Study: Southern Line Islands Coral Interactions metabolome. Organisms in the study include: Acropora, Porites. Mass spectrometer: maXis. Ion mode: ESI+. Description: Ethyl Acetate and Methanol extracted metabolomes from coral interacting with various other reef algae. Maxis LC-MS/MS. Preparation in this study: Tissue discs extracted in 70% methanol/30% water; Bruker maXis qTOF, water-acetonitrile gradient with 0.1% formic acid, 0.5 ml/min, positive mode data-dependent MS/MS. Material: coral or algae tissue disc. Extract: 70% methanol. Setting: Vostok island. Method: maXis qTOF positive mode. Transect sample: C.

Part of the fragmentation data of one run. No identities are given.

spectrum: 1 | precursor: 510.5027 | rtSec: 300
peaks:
107.1284 <67.2>
119.1391 <76.4>
127.1360 <69.1>
149.0183 <45.4>
152.1791 <76.4>
174.0997 <87.2>
193.1439 <67.2>
202.9983 <58.2>
249.2259 <65.4>
295.3175 <83.6>
309.7537 <81.8>
315.1085 <74.5>
323.2626 <83.6>
329.0068 <50.9>
335.0930 <74.5>
363.2927 <65.4>
377.7249 <76.4>
379.9952 <74.5>
387.2740 <65.4>
395.9753 <49.1>
399.8426 <100.0>
405.4022 <67.2>
408.9769 <72.7>
424.2483 <78.2>
426.0952 <61.8>
432.3842 <87.2>
437.3985 <60.0>
438.3940 <69.1>
440.9901 <54.5>
456.4087 <58.2>
456.4555 <58.2>
463.4350 <60.0>
470.2430 <85.4>
474.4659 <54.5>
486.4239 <47.3>
490.5240 <43.6>

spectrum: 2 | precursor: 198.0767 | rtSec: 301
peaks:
107.0336 <17.4>
111.0680 <29.3>
121.0029 <46.7>
121.0959 <35.9>
122.9980 <31.5>
123.1018 <35.9>
138.0272 <34.8>
139.0125 <100.0>
139.0299 <13.0>
140.0125 <51.1>
141.0206 <37.0>
141.0793 <50.0>
145.0240 <62.0>
157.0274 <45.7>
158.0292 <40.2>
159.0420 <53.3>
167.9776 <39.1>
175.0515 <95.7>

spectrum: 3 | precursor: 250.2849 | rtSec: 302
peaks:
105.1107 <32.4>
105.9573 <22.3>
111.0282 <8.6>
115.1045 <33.1>
120.0686 <36.7>
123.0929 <30.2>
129.0916 <27.3>
131.1396 <22.3>
133.1210 <20.9>
135.0016 <28.8>
141.0273 <35.3>
143.0770 <31.7>
154.1202 <30.9>
164.9801 <18.0>
169.1272 <28.8>
169.1738 <18.7>
173.0769 <25.9>
183.0119 <34.5>
183.1951 <25.9>
185.0506 <40.3>
185.2104 <30.9>
192.1245 <29.5>
195.1602 <23.0>
197.0250 <37.4>
198.2170 <32.4>
199.0152 <28.8>
208.1438 <29.5>
209.2567 <20.9>
211.9720 <7.2>
217.0387 <15.8>
227.2764 <23.0>
235.0386 <100.0>

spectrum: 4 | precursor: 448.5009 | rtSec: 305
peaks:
109.1486 <31.2>
132.1582 <38.5>
145.1631 <37.7>
147.1822 <63.1>
156.1268 <31.2>
175.1861 <32.0>
180.2195 <33.6>
185.1535 <31.2>
193.1882 <32.8>
195.2020 <43.4>
198.2282 <37.7>
209.2020 <37.7>
209.2260 <36.9>
211.2353 <27.9>
213.2578 <31.2>
223.2523 <33.6>
225.2584 <44.3>
227.2464 <49.2>
227.2704 <29.5>
229.2639 <35.3>
235.2267 <37.7>
237.2654 <34.4>
243.7353 <54.1>
250.2860 <28.7>
288.9996 <34.4>
319.3852 <34.4>
321.6863 <35.3>
323.2913 <32.8>
337.3998 <100.0>
362.8413 <37.7>
371.0198 <34.4>
372.1056 <42.6>
387.7716 <34.4>
412.4542 <51.7>
419.0453 <28.7>
442.4460 <41.0>

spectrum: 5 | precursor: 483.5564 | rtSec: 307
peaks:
117.1422 <30.0>
173.2236 <37.7>
193.2408 <33.8>
207.1428 <36.2>
223.2434 <30.8>
227.2410 <83.8>
230.2599 <36.2>
231.2759 <33.1>
235.1088 <32.3>
235.2156 <33.8>
241.3051 <53.1>
255.2847 <37.7>
257.9966 <36.9>
264.2720 <35.4>
272.0063 <36.2>
285.3096 <30.8>
293.2653 <31.5>
295.3688 <36.2>
298.7446 <42.3>
302.2953 <30.8>
309.3860 <39.2>
319.3786 <39.2>
335.3810 <30.8>
336.8406 <42.3>
337.1914 <36.2>
337.4030 <79.2>
338.4014 <60.0>
352.3811 <31.5>
373.6854 <38.5>
392.9984 <33.1>
412.4642 <100.0>
413.4605 <96.1>
414.4719 <30.8>
441.0612 <33.1>
454.4462 <31.5>
462.5399 <30.8>

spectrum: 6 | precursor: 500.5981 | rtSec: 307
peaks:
117.1422 <70.0>
131.1304 <68.3>
143.0580 <71.7>
178.0111 <75.0>
183.1924 <56.7>
205.2164 <58.3>
209.2164 <70.0>
253.8063 <48.3>
260.1849 <58.3>
263.2795 <70.0>
269.2590 <58.3>
271.2420 <55.0>
286.2248 <63.3>
300.3396 <61.7>
311.3040 <65.0>
315.2746 <70.0>
319.2419 <70.0>
323.1410 <73.3>
323.3736 <100.0>
333.0048 <65.0>
348.1381 <71.7>
359.7012 <71.7>
366.0256 <88.3>
368.2912 <100.0>
371.1463 <76.7>
405.0055 <90.0>
407.0229 <51.7>
414.0079 <83.3>
417.9865 <60.0>
426.9339 <76.7>
429.1329 <55.0>
443.1711 <61.7>
472.4686 <51.7>
486.4678 <56.7>
488.4190 <58.3>
488.5186 <56.7>

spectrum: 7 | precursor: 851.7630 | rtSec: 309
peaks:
298.2906 <9.8>
344.3307 <9.5>
346.3540 <7.9>
434.4769 <9.2>
437.3810 <100.0>
438.3873 <32.9>
439.3848 <9.8>
439.9500 <3.2>
441.0027 <4.1>
466.2159 <6.6>
489.5282 <8.2>
508.4825 <14.9>
510.5222 <14.2>
511.5212 <6.0>
557.0743 <9.5>
595.1176 <3.8>
629.5485 <7.6>
632.4686 <9.2>
646.5525 <5.7>
679.5112 <7.3>
685.9604 <7.6>
710.3207 <2.2>
748.4638 <7.3>
766.5366 <8.9>
808.3861 <7.6>
809.3541 <13.0>
849.0437 <4.7>

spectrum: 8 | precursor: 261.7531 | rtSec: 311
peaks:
105.1148 <48.7>
152.1423 <30.1>
165.0261 <30.8>
166.1634 <36.5>
174.1102 <30.1>
175.0359 <29.5>
179.1469 <32.7>
197.1926 <63.5>
198.1638 <32.7>
198.1946 <32.1>
199.1705 <30.1>
206.2057 <30.8>
210.2137 <41.7>
211.2453 <33.3>
218.1809 <34.6>
219.1935 <32.7>
222.2296 <34.6>
230.7372 <65.4>
235.7482 <34.0>
241.2618 <30.1>
243.7350 <77.6>
244.2515 <37.8>
247.2251 <31.4>
252.7450 <100.0>

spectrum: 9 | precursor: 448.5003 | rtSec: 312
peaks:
117.1163 <26.6>
148.1812 <20.3>
149.1978 <31.0>
157.1646 <29.2>
158.1527 <44.7>
159.1854 <23.6>
175.1808 <18.4>
185.2137 <34.7>
186.2140 <19.2>
187.1904 <21.4>
199.2321 <31.7>
201.2508 <36.2>
203.2262 <26.6>
209.2235 <64.6>
213.2570 <100.0>
223.2414 <25.5>
227.2368 <43.5>
227.2786 <33.2>
228.2452 <18.8>
229.2579 <28.1>
249.2715 <21.0>
253.3076 <18.8>
263.2892 <21.8>
267.2859 <21.8>
278.3195 <21.4>
291.2610 <21.4>
293.1597 <22.1>
293.3620 <20.3>
319.3773 <67.9>
337.4013 <98.1>
338.4051 <27.3>
364.0861 <18.4>
378.7159 <18.8>
380.7406 <18.4>
390.3315 <18.4>
412.4633 <35.4>

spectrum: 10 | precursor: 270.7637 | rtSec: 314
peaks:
131.1441 <22.8>
132.0529 <18.5>
133.1600 <22.8>
133.9859 <19.8>
139.1755 <19.4>
145.1727 <20.3>
153.1974 <19.8>
159.9920 <23.3>
167.0266 <18.5>
180.1527 <18.1>
185.1318 <19.8>
188.1811 <23.3>
202.1852 <24.6>
210.1913 <25.0>
213.2200 <24.6>
215.1893 <19.4>
222.2296 <24.6>
226.2191 <27.1>
226.2573 <22.4>
230.7404 <24.1>
235.2279 <18.1>
243.7344 <100.0>
253.2457 <37.9>

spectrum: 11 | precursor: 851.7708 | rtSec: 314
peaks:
108.0078 <20.7>
165.1642 <28.8>
186.2004 <21.2>
191.1601 <12.5>
321.2759 <17.9>
324.7352 <13.6>
353.2336 <21.2>
423.4165 <26.1>
437.3028 <16.8>
437.3835 <96.7>
438.3928 <100.0>
438.4357 <16.8>
439.0903 <17.4>
439.3907 <16.8>
440.9525 <17.4>
442.5004 <21.7>
452.3906 <13.0>
455.4015 <16.8>
557.0132 <14.7>
560.5657 <16.3>
622.9982 <18.5>
626.0574 <17.9>
659.9782 <19.6>
673.9810 <14.7>
685.7415 <21.7>
686.0334 <31.0>
716.2694 <11.4>
752.8484 <16.3>
761.0190 <15.8>
774.4707 <17.4>
784.9587 <18.5>
808.3465 <13.6>
808.3861 <17.4>
818.3716 <10.9>
820.4912 <21.2>
847.7567 <12.0>

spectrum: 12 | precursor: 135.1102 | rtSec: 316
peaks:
106.1131 <100.0>
113.9691 <15.6>
120.1318 <44.9>

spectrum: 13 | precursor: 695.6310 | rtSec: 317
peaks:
135.1103 <32.4>
135.1381 <21.6>
184.1500 <27.3>
221.2286 <23.7>
268.3127 <21.6>
277.1583 <25.2>
277.3108 <22.3>
279.2798 <28.8>
377.3381 <33.1>
381.2107 <18.0>
401.0694 <28.8>
408.4820 <16.6>
409.1501 <33.1>
411.0325 <14.4>
429.0092 <19.4>
437.3820 <77.0>
437.4901 <10.1>
437.8024 <17.3>
438.3849 <68.4>
439.3950 <24.5>
453.3627 <20.1>
473.1482 <33.1>
485.5814 <34.5>
487.9792 <12.2>
500.9297 <23.0>
533.4962 <41.0>
537.1851 <25.9>
551.4509 <23.0>
553.0460 <24.5>
566.8796 <19.4>
598.5702 <20.9>
605.1577 <14.4>
653.0777 <16.6>
679.5424 <13.0>
693.5615 <25.2>
695.6245 <100.0>

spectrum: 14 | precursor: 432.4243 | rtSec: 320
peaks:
107.1291 <44.4>
111.0890 <21.9>
117.1077 <19.3>
119.1356 <100.0>
120.8704 <20.8>
134.8259 <21.9>
135.0594 <22.5>
135.1371 <58.3>
144.1552 <28.3>
147.0711 <25.7>
159.0291 <26.2>
162.1240 <20.3>
191.1931 <25.1>
195.1046 <26.2>
201.1704 <24.1>
203.1061 <19.3>
219.1798 <40.1>
231.1246 <23.5>
235.2798 <30.0>
245.2791 <20.8>
258.2589 <22.5>
271.0355 <23.5>
279.1834 <27.3>
299.1197 <21.9>
311.3146 <20.8>
320.3953 <23.5>
330.6552 <26.2>
334.0190 <20.8>
334.3683 <19.8>
341.3380 <27.3>
362.4055 <21.9>
367.3940 <20.8>
377.2724 <32.1>
384.3964 <20.8>
412.3653 <23.5>
430.4493 <24.6>

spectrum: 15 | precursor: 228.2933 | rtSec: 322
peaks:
95.0383 <14.6>
95.1276 <20.0>
96.1281 <18.4>
99.0005 <18.4>
99.1372 <20.0>
105.0067 <28.1>
105.1148 <34.6>
109.1454 <21.6>
112.9746 <19.5>
117.0216 <17.8>
121.0061 <43.2>
121.0849 <4.9>
123.1658 <21.6>
127.1046 <28.6>
144.0668 <21.1>
149.1641 <17.8>
153.1185 <18.4>
154.1325 <24.9>
156.1442 <20.5>
157.0387 <23.8>
157.1521 <24.3>
158.1593 <20.0>
161.0562 <18.9>
169.1635 <18.4>
170.1668 <18.9>
171.0352 <21.6>
171.1767 <100.0>
171.1979 <28.1>
172.1730 <21.6>
183.0146 <33.0>
183.1135 <8.1>
185.1968 <22.7>
192.9614 <17.8>
197.1228 <15.7>
206.1099 <18.9>
219.0815 <18.9>

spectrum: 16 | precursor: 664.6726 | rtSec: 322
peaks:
109.1216 <6.2>
133.1462 <7.3>
204.1400 <4.5>
215.1689 <7.9>
282.1780 <5.6>
323.1266 <7.3>
349.1416 <4.9>
366.1970 <7.1>
368.1957 <5.2>
381.0125 <4.7>
381.3623 <5.3>
384.2403 <5.2>
397.2993 <5.2>
437.3824 <100.0>
437.4328 <5.5>
437.8191 <3.9>
438.3877 <28.6>
439.1654 <4.7>
439.3882 <10.2>
448.0573 <4.6>
453.3723 <4.5>
454.3444 <4.2>
455.4100 <3.9>
459.0405 <4.0>
464.4597 <3.7>
501.2595 <4.3>
521.2005 <3.4>
524.1174 <4.3>
533.0365 <5.3>
540.9193 <4.5>
545.3307 <5.5>
575.2321 <3.7>
584.6898 <4.0>
588.6914 <5.6>
601.4811 <5.3>
608.6589 <7.6>

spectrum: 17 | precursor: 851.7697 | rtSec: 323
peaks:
117.1572 <20.0>
172.0885 <11.8>
239.7986 <12.5>
384.9039 <11.1>
413.4452 <10.4>
421.0615 <8.2>
437.3845 <100.0>
437.8524 <3.6>
438.3847 <67.9>
438.9610 <3.6>
439.0194 <9.6>
439.3860 <11.4>
440.2506 <8.6>
440.3926 <14.6>
442.6679 <6.8>
471.2191 <13.9>
474.0448 <9.6>
495.0531 <11.8>
521.0096 <5.4>
547.4803 <7.9>
575.8959 <13.6>
647.5652 <10.4>
672.2252 <8.6>
697.6143 <8.2>
700.9777 <8.9>
701.0199 <12.9>
709.3132 <12.5>
726.6468 <6.4>
727.2371 <19.6>
735.3004 <7.5>
736.6449 <18.6>
808.3182 <16.1>
809.3315 <5.7>
809.3768 <11.1>
817.5518 <7.1>
839.9565 <7.9>

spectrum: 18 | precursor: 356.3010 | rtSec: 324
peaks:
105.1107 <34.0>
106.1151 <44.0>
113.1101 <40.0>
133.1210 <42.0>
137.0515 <58.0>
150.1576 <54.0>
159.0618 <35.0>
164.9980 <44.0>
180.1794 <43.0>
183.1466 <47.0>
191.1105 <33.0>
194.1809 <100.0>
202.2532 <53.0>
215.1134 <41.0>
226.9765 <38.0>
228.1595 <45.0>
231.0308 <45.0>
237.2039 <34.0>
245.1918 <34.0>
254.9619 <47.0>
261.2005 <38.0>
262.0988 <52.0>
263.9841 <56.0>
266.7337 <50.0>
273.1993 <34.0>
275.2381 <59.0>
275.7385 <35.0>
279.2466 <33.0>
280.7454 <40.0>
282.9877 <47.0>
293.1848 <49.0>
300.0258 <41.0>
307.6903 <40.0>
313.3584 <44.0>
354.0346 <48.0>
354.3530 <36.0>

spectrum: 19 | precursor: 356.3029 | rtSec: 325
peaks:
113.0741 <66.7>
131.1236 <37.8>
133.1164 <36.7>
136.9816 <32.2>
143.0723 <47.8>
147.0904 <50.0>
149.1617 <51.1>
151.1422 <31.1>
156.0860 <68.9>
183.0927 <40.0>
183.2312 <63.3>
191.1216 <48.9>
201.0914 <34.4>
207.2259 <37.8>
213.0137 <54.4>
215.1952 <52.2>
216.0691 <56.7>
228.1625 <38.9>
231.0247 <34.4>
237.0447 <53.3>
253.9776 <45.6>
254.2251 <54.4>
266.2495 <45.6>
268.2377 <38.9>
275.2364 <100.0>
276.2444 <46.7>
293.1916 <50.0>
301.2757 <46.7>
309.1760 <38.9>
311.0407 <40.0>
311.2057 <38.9>
313.2809 <35.5>
331.3035 <36.7>
335.3445 <42.2>
354.4017 <41.1>
356.3050 <56.7>

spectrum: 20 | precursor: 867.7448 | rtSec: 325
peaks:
108.0203 <14.5>
319.3771 <9.2>
397.1486 <9.4>
401.4801 <11.2>
437.3860 <6.4>
438.3857 <3.8>
452.2509 <8.2>
453.3628 <100.0>
454.3654 <41.6>
455.3681 <19.1>
455.4865 <10.2>
456.3705 <22.4>
457.3575 <5.9>
612.5051 <9.9>
618.2823 <6.4>
653.8918 <4.3>
661.6053 <5.6>
664.0651 <11.7>
671.1729 <5.9>
673.0719 <5.1>
675.5626 <11.0>
680.9389 <8.9>
699.1450 <11.5>
704.3176 <10.7>
740.6265 <6.6>
747.0432 <6.6>
765.9745 <6.1>
783.3758 <5.9>
802.9961 <5.1>
809.3088 <6.6>
814.8734 <8.4>

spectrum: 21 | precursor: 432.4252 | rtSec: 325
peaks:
92.0926 <39.8>
99.0857 <38.0>
104.1091 <43.5>
107.1383 <27.8>
111.0890 <75.9>
112.0899 <31.5>
116.0996 <42.6>
117.1206 <42.6>
119.1355 <100.0>
120.1373 <38.9>
134.1265 <36.1>
135.1378 <68.5>
206.0499 <39.8>
207.9572 <23.1>
231.9939 <42.6>
235.2309 <40.7>
247.2470 <33.3>
250.2891 <38.0>
251.2852 <29.6>
267.1434 <53.7>
272.2329 <38.9>
281.0456 <25.0>
285.2222 <29.6>
287.1044 <33.3>
297.2877 <29.6>
306.9953 <30.6>
312.0315 <31.5>
319.3344 <33.3>
321.3401 <34.3>
323.0050 <35.2>
368.0047 <42.6>
372.3745 <29.6>
378.4487 <46.3>
387.2192 <48.1>
392.1504 <31.5>
415.0333 <31.5>

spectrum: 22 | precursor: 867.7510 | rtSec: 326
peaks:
119.9290 <2.0>
135.1103 <13.5>
235.0905 <20.4>
239.2379 <10.2>
278.7778 <14.7>
325.1981 <16.7>
346.2762 <13.9>
393.4365 <20.0>
448.0657 <8.6>
449.1281 <6.5>
452.1676 <6.5>
453.3203 <28.6>
453.3652 <100.0>
453.4200 <9.8>
453.6913 <2.9>
454.3190 <5.7>
454.3692 <53.1>
454.4845 <11.4>
454.7646 <12.2>
455.0830 <6.1>
455.3687 <20.0>
455.7201 <4.5>
530.9751 <10.6>
632.9392 <12.7>
634.2369 <6.9>
696.0695 <18.8>
697.7667 <9.4>
699.5714 <7.3>
700.9039 <18.0>
710.2094 <15.1>
718.9302 <10.6>
731.3816 <11.4>
755.1605 <15.1>
775.3240 <9.0>
777.4982 <17.1>
788.9848 <4.9>

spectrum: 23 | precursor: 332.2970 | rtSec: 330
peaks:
123.1283 <72.4>
130.0341 <56.9>
133.0682 <63.8>
135.1728 <70.7>
155.0061 <56.9>
159.0894 <72.4>
170.1253 <86.2>
173.2079 <69.0>
177.0828 <51.8>
184.1878 <70.7>
189.0332 <67.3>
199.2143 <77.6>
205.1024 <69.0>
214.1249 <56.9>
215.0580 <62.1>
237.0509 <63.8>
241.1907 <46.5>
243.0242 <75.9>
244.9955 <60.3>
253.0015 <53.5>
270.9601 <56.9>
274.0719 <100.0>
277.2643 <58.6>
280.2520 <79.3>
281.0523 <53.5>
283.0112 <77.6>
294.2206 <60.3>
295.0406 <65.5>
298.8582 <72.4>
305.1467 <67.3>
311.1847 <60.3>
314.2011 <55.2>
324.1221 <74.2>
329.0357 <53.5>
330.3260 <63.8>

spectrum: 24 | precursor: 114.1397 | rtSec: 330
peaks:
56.5133 <33.0>
68.4313 <60.4>
70.1928 <50.5>
114.1371 <100.0>

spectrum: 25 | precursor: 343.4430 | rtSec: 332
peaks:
85.8932 <100.0>
93.1078 <67.3>
95.1257 <69.1>
97.0475 <63.6>
99.0163 <58.2>
119.0544 <70.9>
123.1327 <65.5>
131.1396 <49.1>
139.0698 <74.6>
139.1027 <58.2>
144.1433 <98.2>
149.0718 <78.2>
155.1102 <58.2>
159.1848 <92.7>
163.0123 <61.8>
169.0547 <72.7>
175.1887 <70.9>
184.1473 <58.2>
185.1887 <70.9>
187.0897 <65.5>
188.0220 <54.5>
216.1276 <87.3>
219.1581 <76.4>
220.9682 <67.3>
230.1844 <54.5>
232.1395 <61.8>
240.2858 <81.8>
244.1084 <67.3>
252.1474 <63.6>
261.1747 <89.1>
274.2828 <83.6>
284.9970 <56.3>
290.1072 <56.3>
293.1733 <65.5>
310.2339 <58.2>
337.9156 <56.3>

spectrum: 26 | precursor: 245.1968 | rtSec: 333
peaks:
96.9809 <44.4>
97.1044 <52.2>
99.0209 <41.1>
121.1339 <48.9>
123.0775 <43.3>
125.0432 <37.8>
127.1261 <58.9>
133.1554 <48.9>
134.9970 <40.0>
135.1358 <100.0>
137.0491 <44.4>
141.0864 <54.4>
145.0672 <46.7>
149.0985 <50.0>
159.1622 <40.0>
171.0925 <40.0>
174.0787 <41.1>
175.0149 <58.9>
175.1176 <42.2>
176.1332 <38.9>
178.1578 <47.8>
185.0912 <38.9>
185.1996 <33.3>
186.0429 <36.7>
189.0496 <53.3>
191.0995 <35.5>
191.1188 <51.1>
193.0388 <37.8>
199.1316 <51.1>
201.0096 <55.6>
201.1644 <43.3>
203.2395 <56.7>
204.9855 <57.8>
206.2059 <68.9>
213.1503 <40.0>
216.1335 <45.6>

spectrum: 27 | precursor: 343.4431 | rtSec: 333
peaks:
68.9675 <73.1>
95.1315 <65.4>
109.1444 <55.8>
117.1185 <65.4>
119.1350 <84.6>
123.1658 <65.4>
131.0575 <73.1>
135.1473 <78.9>
143.1389 <28.9>
149.0912 <78.9>
149.1544 <84.6>
157.1646 <92.3>
164.9878 <61.5>
185.0289 <100.0>
189.0961 <88.5>
201.1648 <78.9>
210.2108 <92.3>
225.1628 <73.1>
227.1924 <59.6>
233.1109 <53.9>
239.1917 <69.2>
243.1236 <46.1>
244.0555 <84.6>
250.0152 <76.9>
259.0079 <53.9>
271.1928 <57.7>
286.2518 <82.7>
287.0336 <75.0>
292.0293 <38.5>
299.1266 <80.8>
305.0285 <63.5>
305.9888 <63.5>
315.0202 <71.1>
316.2721 <55.8>

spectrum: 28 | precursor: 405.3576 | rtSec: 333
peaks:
101.0649 <22.7>
115.1258 <30.7>
126.0878 <25.8>
153.1555 <27.6>
171.1940 <33.7>
181.1961 <27.6>
253.1028 <21.5>
261.1426 <21.5>
263.2343 <21.5>
264.7122 <29.4>
266.0222 <25.1>
276.2444 <25.8>
281.0190 <25.8>
281.1391 <26.4>
289.2636 <23.3>
299.1886 <36.8>
303.0814 <35.0>
306.2813 <33.1>
306.7692 <28.8>
310.1322 <25.1>
319.3273 <22.7>
322.1435 <28.8>
325.3081 <41.1>
330.0149 <22.1>
332.1676 <29.4>
332.1917 <33.7>
334.9947 <26.4>
341.0733 <26.4>
349.0375 <38.0>
349.0635 <23.9>
350.1914 <100.0>
357.3171 <30.1>
359.3993 <22.1>
368.2079 <50.9>
368.7344 <23.9>
403.4652 <27.6>

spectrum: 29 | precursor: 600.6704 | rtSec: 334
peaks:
117.1357 <30.9>
135.1427 <27.6>
136.1047 <29.0>
194.0939 <21.1>
229.0986 <19.7>
234.2885 <21.7>
281.2259 <18.4>
285.3432 <33.5>
295.2662 <23.0>
299.3263 <22.4>
307.2854 <23.0>
314.9814 <23.7>
360.6683 <22.4>
361.6594 <27.6>
362.7125 <19.7>
366.0371 <18.4>
371.7295 <24.3>
381.2263 <19.7>
398.0853 <27.6>
399.0271 <21.1>
401.1651 <19.1>
406.1400 <36.2>
428.4240 <21.1>
437.3835 <63.8>
438.3774 <21.7>
438.8651 <24.3>
439.3824 <31.6>
460.0390 <25.7>
467.3168 <20.4>
534.5132 <23.7>
547.4757 <23.7>
582.6536 <100.0>
583.6645 <32.9>
584.6609 <22.4>
587.9093 <19.7>
600.6650 <54.6>

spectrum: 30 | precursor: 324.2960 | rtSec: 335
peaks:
91.1096 <55.8>
103.0981 <45.3>
123.8981 <60.4>
125.0840 <67.4>
126.0851 <100.0>
135.1149 <53.5>
152.0784 <57.0>
165.2026 <60.4>
171.0925 <46.5>
177.1146 <54.6>
192.1052 <59.3>
192.1438 <50.0>
213.2491 <61.6>
229.0895 <46.5>
231.2729 <60.4>
233.1687 <53.5>
234.1606 <51.2>
236.1905 <57.0>
240.2334 <52.3>
244.1613 <53.5>
250.0278 <47.7>
251.1527 <46.5>
252.1688 <89.6>
253.2200 <46.5>
258.1885 <52.3>
265.0492 <48.8>
265.1756 <43.0>
267.2183 <46.5>
270.1915 <72.1>
283.1250 <62.8>
285.1180 <48.8>
298.0329 <57.0>
299.2919 <46.5>
302.0219 <72.1>
303.1349 <89.6>
322.3150 <44.2>

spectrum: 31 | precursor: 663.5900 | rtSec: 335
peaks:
109.1486 <15.8>
199.0839 <13.7>
251.2347 <12.6>
254.2028 <12.6>
280.2420 <14.4>
299.7535 <13.3>
323.1287 <37.1>
326.0170 <13.0>
329.2343 <15.8>
332.1191 <23.0>
341.1468 <12.6>
345.7023 <19.4>
366.1910 <54.3>
367.1957 <13.0>
384.2090 <35.6>
417.0551 <20.1>
434.3940 <12.6>
437.3827 <100.0>
437.4402 <15.8>
438.3868 <82.4>
439.3911 <29.1>
451.1172 <13.0>
453.1784 <16.6>
453.3479 <12.2>
460.4062 <13.0>
480.1403 <13.3>
507.1010 <18.3>
515.3594 <17.6>
517.5217 <15.1>
518.0289 <14.7>
531.1724 <12.2>
545.3679 <12.2>
561.2917 <18.0>
563.0474 <14.0>
582.7421 <12.6>
587.0650 <17.6>

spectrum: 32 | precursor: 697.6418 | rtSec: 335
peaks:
121.1222 <20.5>
133.0452 <13.3>
243.0211 <9.9>
261.1490 <7.6>
273.0513 <9.9>
312.2530 <15.5>
349.3425 <10.2>
357.3043 <15.5>
361.2809 <15.9>
363.3724 <12.9>
365.0742 <7.2>
386.4480 <12.5>
395.8525 <17.8>
404.1469 <14.4>
437.3744 <43.9>
437.4651 <9.5>
438.3863 <11.4>
439.3823 <9.9>
440.3885 <12.9>
453.3630 <21.2>
458.0858 <18.2>
478.1752 <13.3>
511.1611 <14.8>
526.5445 <14.8>
533.4962 <11.0>
539.7394 <11.7>
540.5443 <10.2>
560.0427 <10.6>
569.9785 <11.4>
599.5007 <11.0>
601.1638 <18.9>
607.6232 <9.5>
665.2454 <13.6>
673.2939 <11.0>
695.6345 <64.0>
697.6439 <100.0>

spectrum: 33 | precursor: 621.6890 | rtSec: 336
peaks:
111.1247 <7.8>
172.1799 <8.5>
230.2026 <6.6>
289.0605 <8.5>
322.7439 <5.8>
347.3290 <7.0>
360.9481 <6.8>
364.9754 <10.9>
371.1540 <6.0>
379.3476 <5.6>
382.2413 <5.4>
409.1098 <5.8>
409.1863 <8.9>
416.1248 <8.9>
426.0172 <8.2>
429.0546 <6.4>
437.3823 <46.0>
437.4360 <8.3>
438.3875 <28.5>
452.9920 <8.2>
463.0752 <5.6>
478.1448 <8.7>
480.0138 <7.2>
523.5024 <5.8>
523.9670 <5.4>
531.4890 <7.0>
533.5146 <6.0>
539.1523 <5.2>
557.3939 <5.2>
573.3671 <7.6>
578.4974 <8.3>
582.6508 <6.0>
606.4952 <6.0>
619.4857 <5.6>
619.6492 <5.8>
621.6871 <100.0>

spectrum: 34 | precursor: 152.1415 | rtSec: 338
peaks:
87.0575 <57.8>
98.0364 <32.2>
106.1090 <44.4>
110.0801 <47.8>
116.9810 <100.0>
118.9414 <37.8>
121.1441 <47.8>
122.1496 <30.0>
124.0577 <47.8>
131.9912 <41.1>
133.0613 <38.9>
134.9964 <44.4>
135.1566 <43.3>
138.0834 <50.0>
147.0832 <36.7>
149.0742 <17.8>

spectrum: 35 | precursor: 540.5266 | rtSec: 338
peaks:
86.0778 <60.4>
94.9588 <81.1>
105.0251 <91.4>
110.0718 <87.9>
119.1323 <94.8>
121.1528 <63.8>
150.9783 <53.5>
186.0864 <62.1>
221.1339 <74.1>
233.1505 <60.4>
236.1599 <63.8>
242.7916 <67.2>
267.2248 <68.9>
287.0775 <82.8>
294.9274 <84.5>
299.1094 <56.9>
307.3726 <81.1>
321.9756 <62.1>
335.0493 <77.6>
342.3169 <96.5>
354.3755 <79.3>
367.6803 <72.4>
376.1559 <68.9>
381.1680 <81.1>
397.4541 <63.8>
409.1662 <81.1>
411.9410 <62.1>
437.3784 <55.2>
438.3848 <77.6>
441.2786 <70.7>
445.2473 <70.7>
448.5209 <86.2>
449.8498 <63.8>
473.1915 <100.0>
524.5839 <55.2>
537.5635 <62.1>

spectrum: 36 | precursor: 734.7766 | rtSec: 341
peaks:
249.2636 <5.2>
319.3296 <7.6>
401.3326 <7.4>
403.4768 <5.9>
427.2342 <4.9>
437.3814 <100.0>
438.3941 <35.3>
439.3990 <9.2>
440.7645 <5.9>
441.8307 <5.4>
447.0551 <7.1>
453.3551 <4.9>
455.3803 <5.4>
509.0302 <7.7>
522.9970 <6.2>
537.9928 <7.7>
539.5452 <7.6>
551.0584 <6.2>
552.9431 <5.9>
556.9334 <4.7>
561.5181 <7.6>
562.5091 <6.2>
578.0953 <8.1>
594.6321 <8.7>
643.7112 <4.9>
653.9937 <6.2>
655.0886 <6.6>
659.2063 <6.1>
667.2852 <5.5>
672.5814 <5.7>
687.5828 <4.4>
693.5930 <4.7>
699.3871 <5.0>
704.8196 <5.0>
720.9918 <5.2>
732.7981 <5.2>

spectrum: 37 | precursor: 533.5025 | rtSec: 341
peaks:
107.0357 <11.9>
119.1304 <17.6>
135.1358 <15.6>
159.0844 <13.1>
182.1110 <16.8>
212.0068 <17.6>
241.3020 <21.3>
243.9809 <20.1>
259.1841 <13.5>
277.6921 <18.4>
289.2636 <13.5>
295.2765 <13.5>
311.3146 <13.5>
321.2723 <10.7>
333.3137 <11.1>
339.2708 <15.2>
346.9210 <11.5>
353.1737 <12.3>
357.0936 <12.3>
363.2396 <22.5>
365.2682 <14.3>
373.2431 <13.1>
378.2086 <12.3>
379.2933 <13.1>
387.3876 <16.4>
400.9977 <15.6>
411.0325 <15.6>
414.9725 <21.3>
437.3707 <27.1>
455.0490 <18.0>
469.3500 <13.5>
472.5099 <14.3>
508.9404 <17.6>
530.4203 <15.2>
530.7550 <11.5>
533.5054 <100.0>

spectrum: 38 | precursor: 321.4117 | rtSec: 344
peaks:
109.0509 <21.1>
127.1473 <19.1>
131.0940 <14.1>
136.9792 <19.6>
156.9850 <20.6>
160.1809 <19.6>
167.0575 <17.1>
171.1133 <14.1>
176.0936 <29.6>
198.1694 <19.1>
209.2403 <100.0>
210.2496 <22.6>
212.9624 <21.6>
218.9666 <17.6>
225.0941 <24.6>
231.1458 <20.6>
231.2699 <24.6>
234.1454 <13.6>
234.1667 <23.6>
246.2277 <18.1>
252.2580 <18.6>
253.1947 <14.1>
275.2760 <19.6>
280.0155 <13.1>
296.0500 <21.1>
303.2686 <18.1>
305.1085 <15.1>

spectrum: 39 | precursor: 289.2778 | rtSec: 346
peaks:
93.1135 <57.8>
106.1315 <46.5>
107.1346 <52.1>
123.0377 <47.9>
129.0419 <70.4>
132.1467 <45.1>
149.1082 <15.5>
152.1079 <56.3>
178.0669 <45.1>
194.9907 <12.7>
197.1256 <47.9>
199.1850 <40.8>
201.1761 <52.1>
207.1199 <62.0>
211.1382 <73.2>
217.0270 <46.5>
219.1815 <100.0>
225.0882 <38.0>
235.0264 <71.8>
247.3065 <36.6>

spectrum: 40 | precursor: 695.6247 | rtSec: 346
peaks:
134.0366 <7.7>
225.2196 <8.0>
275.3222 <10.7>
289.0499 <10.4>
293.2961 <7.0>
351.2648 <9.9>
356.3041 <11.2>
357.3043 <7.7>
363.2244 <9.0>
367.2873 <9.2>
375.1452 <10.9>
413.0365 <8.5>
423.3674 <9.7>
437.3790 <44.3>
437.5359 <9.2>
438.3818 <14.9>
439.3907 <12.7>
453.3674 <10.9>
454.3699 <7.5>
455.3760 <8.7>
458.7634 <9.9>
487.5045 <8.5>
494.9513 <8.7>
497.3766 <8.0>
518.4821 <7.0>
533.4870 <10.2>
534.5035 <7.0>
548.0441 <7.5>
559.2752 <8.0>
607.4172 <8.2>
610.3543 <7.5>
612.0422 <8.5>
613.1408 <9.0>
653.4288 <7.0>
689.3010 <6.7>
695.6238 <100.0>
